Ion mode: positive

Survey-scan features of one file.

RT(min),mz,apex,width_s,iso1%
2.63,359.228,9.1e0,4,-
2.63,112.964,8.1e0,3,-
2.63,110.023,6.1e0,9,-
2.64,115.962,1.1e1,5,-
2.64,112.018,7.1e0,3,-
2.64,455.231,5.1e0,4,-
2.64,147.072,4.1e0,3,-
2.65,137.025,2.8e1,2,-
2.65,132.101,8.1e0,5,-
2.65,100.510,8.1e0,5,-
2.65,130.060,4.1e0,5,-
2.66,195.125,3.9e1,4,-
2.66,145.930,1.0e1,5,-
2.66,116.069,5.1e0,4,-
2.67,165.053,9.1e0,6,-
2.67,170.060,5.7e0,3,-
2.68,139.968,6.1e0,4,-
2.69,111.022,1.8e1,7,-
2.71,130.968,4.2e1,14,-
2.71,202.112,3.8e1,2,-
2.71,422.152,2.3e1,4,-
2.71,169.978,8.4e0,7,-
2.71,111.985,1.1e1,5,-
2.71,117.933,6.1e0,6,-
2.72,110.018,9.1e0,5,-
2.73,141.961,4.2e1,8,-
2.73,173.132,2.8e1,3,-
2.73,290.178,1.9e1,3,-
2.74,145.934,1.2e1,4,-
2.74,403.230,6.1e0,2,-
2.75,171.029,7.2e0,4,-
2.77,186.959,2.7e1,3,-
2.78,185.132,1.1e1,4,-
2.79,516.234,1.7e1,5,-
2.79,102.015,7.5e0,9,-
2.79,138.982,4.3e0,3,-
2.80,322.217,1.7e1,3,-
2.80,117.934,1.0e1,3,-
2.80,112.020,7.1e0,5,-
2.82,115.972,9.0e0,5,-
2.82,102.009,8.1e0,4,-
2.82,484.119,4.1e0,3,-
2.82,141.961,3.8e1,15,-
2.82,346.212,1.6e1,5,-
2.82,111.991,8.1e0,5,-
2.82,149.953,5.1e0,4,-
2.83,128.953,3.6e1,4,-
2.83,403.242,5.1e0,3,-
2.84,156.970,1.0e1,5,-
2.85,254.088,2.2e1,4,-
2.85,231.969,1.6e1,4,-
2.85,199.060,1.2e1,2,-
2.85,103.040,9.1e0,3,-
2.86,114.971,1.4e1,6,-
2.86,414.028,1.1e1,3,-
2.86,155.031,5.1e0,3,-
2.88,189.123,3.9e1,4,-
2.88,112.957,9.1e0,5,-
2.88,110.016,7.1e0,5,-
2.89,157.089,9.1e0,5,-
2.89,130.013,6.1e0,3,-
2.90,128.955,4.3e1,12,-
2.90,171.991,1.1e1,4,-
2.90,126.953,6.1e0,3,-
2.91,112.012,6.0e0,7,-
2.92,307.087,5.3e0,8,-
2.93,350.075,3.2e1,2,-
2.93,247.124,2.4e1,3,-
2.93,135.102,3.2e1,4,-
2.93,112.019,9.1e0,5,-
2.93,137.965,5.1e0,3,-
2.93,528.074,4.1e0,3,-
2.94,130.004,1.0e1,4,-
2.94,110.019,9.1e0,4,-
2.94,348.062,7.1e0,5,-
2.96,154.988,1.6e1,4,-
2.98,240.067,4.1e0,5,-
2.99,182.970,9.1e0,7,-
2.99,171.988,7.1e0,4,-
2.99,458.275,4.1e0,4,-
3.00,186.959,2.6e1,16,-
3.01,169.978,9.1e0,3,-
3.01,116.069,9.1e0,3,-
3.04,330.181,6.1e0,2,-
3.05,299.102,1.8e1,4,-
3.05,136.064,6.1e0,4,-
3.05,114.076,4.1e0,4,-
3.05,473.270,4.1e0,4,-
3.07,169.985,8.2e0,6,-
3.08,156.967,9.0e0,5,-
3.09,450.158,1.9e1,4,-
3.09,458.607,6.1e0,2,-
3.10,434.173,1.6e1,2,-
3.10,116.071,1.1e1,4,-
3.10,129.950,5.1e0,3,-
3.12,758.176,1.8e1,3,-
3.12,110.019,7.1e0,3,-
3.13,100.513,7.1e0,7,-
3.14,332.189,2.6e1,2,-
3.15,186.956,3.3e1,9,-
3.15,435.180,6.1e0,4,-
3.15,163.095,4.1e0,5,-
3.15,230.163,8.3e0,3,-
3.17,141.959,3.0e1,4,-
3.17,100.507,1.0e1,5,-
3.17,139.974,8.1e0,5,-
3.17,117.936,6.1e0,6,-
3.18,111.980,8.9e0,8,-
3.18,401.205,4.1e0,6,-
3.19,149.957,4.3e0,4,-
3.20,141.961,4.1e1,16,-
3.20,186.962,3.0e1,4,-
3.20,146.064,2.6e1,3,19
3.23,427.069,1.2e1,4,-
3.24,295.161,1.9e1,4,-
3.25,259.105,4.1e0,5,-
3.26,562.247,3.8e1,4,-
3.26,166.090,9.1e0,6,-
3.26,112.016,9.1e0,6,-
3.26,378.183,7.1e0,4,-
3.27,111.020,2.3e1,21,-
3.27,379.161,5.1e0,5,-
3.29,171.989,9.1e0,2,-
3.30,145.933,1.1e1,9,-
3.31,102.017,9.0e0,4,-
3.31,143.964,7.1e0,7,-
3.31,277.122,2.6e1,3,-
3.31,302.208,1.2e1,4,-
3.33,460.237,8.1e0,4,-
3.34,186.958,2.8e1,10,-
3.35,279.132,5.1e0,5,-
3.36,209.149,2.5e1,3,-
3.36,111.985,1.2e1,8,-
3.37,156.970,9.9e0,4,-
3.37,171.991,7.1e0,4,-
3.38,114.093,1.7e1,2,-
3.39,114.971,1.5e1,5,-
3.41,117.937,7.1e0,8,-
3.44,147.044,2.7e1,3,-
3.44,158.002,1.6e1,7,-
3.44,572.083,4.1e0,3,-
3.47,693.079,2.2e1,5,-
3.47,182.989,8.4e0,5,-
3.47,403.238,6.1e0,4,-
3.48,279.143,3.2e1,3,-
3.49,141.963,3.0e1,9,-
3.51,612.176,1.7e1,4,-
3.51,100.508,9.1e0,18,-
3.52,111.520,4.1e0,6,-
3.53,259.106,1.4e1,4,-
3.53,142.967,5.1e0,4,-
3.53,285.105,5.1e0,5,-
3.53,171.996,9.1e0,6,-
3.53,130.005,6.1e0,5,-
3.54,334.040,4.5e1,3,-
3.54,417.244,1.7e1,5,-
3.54,728.173,4.1e0,6,-
3.55,457.112,4.1e1,4,-
3.56,279.141,3.6e1,3,-
3.57,112.962,9.1e0,6,-
3.58,295.133,3.5e1,4,-
3.58,406.182,1.3e1,2,-
3.58,110.021,9.9e0,3,-
3.59,141.960,2.9e1,5,-
3.59,245.190,2.5e1,3,-
3.59,112.011,6.0e0,5,-
3.59,707.063,1.2e1,4,-
3.60,635.075,2.4e1,3,-
3.60,499.094,7.1e0,4,-
3.61,603.138,3.5e1,3,-
3.61,680.058,3.4e1,3,-
3.61,691.046,1.5e1,3,-
3.61,481.104,1.3e1,6,-
3.62,427.156,1.8e1,3,-
3.63,439.196,1.8e1,3,-
3.63,130.011,9.1e0,8,-
3.64,110.017,1.1e1,8,-
3.65,436.178,4.2e1,5,-
3.65,141.958,2.9e1,3,-
3.65,728.218,2.3e1,3,-
3.66,112.017,1.2e1,10,-
3.66,156.976,9.9e0,4,-
3.68,178.058,1.2e1,3,-
3.69,147.044,3.1e1,3,-
3.69,114.976,1.5e1,4,-
3.72,115.962,9.1e0,4,-
3.73,111.986,1.3e1,6,-
3.75,111.020,2.5e1,17,-
3.75,159.965,1.3e1,2,-
3.75,186.961,3.0e1,11,-
3.75,143.957,1.2e1,3,-
3.75,182.967,9.1e0,3,-
3.76,158.007,1.6e1,4,-
3.76,263.137,9.5e0,3,-
3.77,141.961,3.5e1,20,-
3.78,743.179,2.0e1,3,-
3.78,345.212,1.3e1,3,-
3.79,461.112,2.5e1,3,-
3.79,600.116,1.8e1,4,-
3.79,451.116,1.2e1,4,-
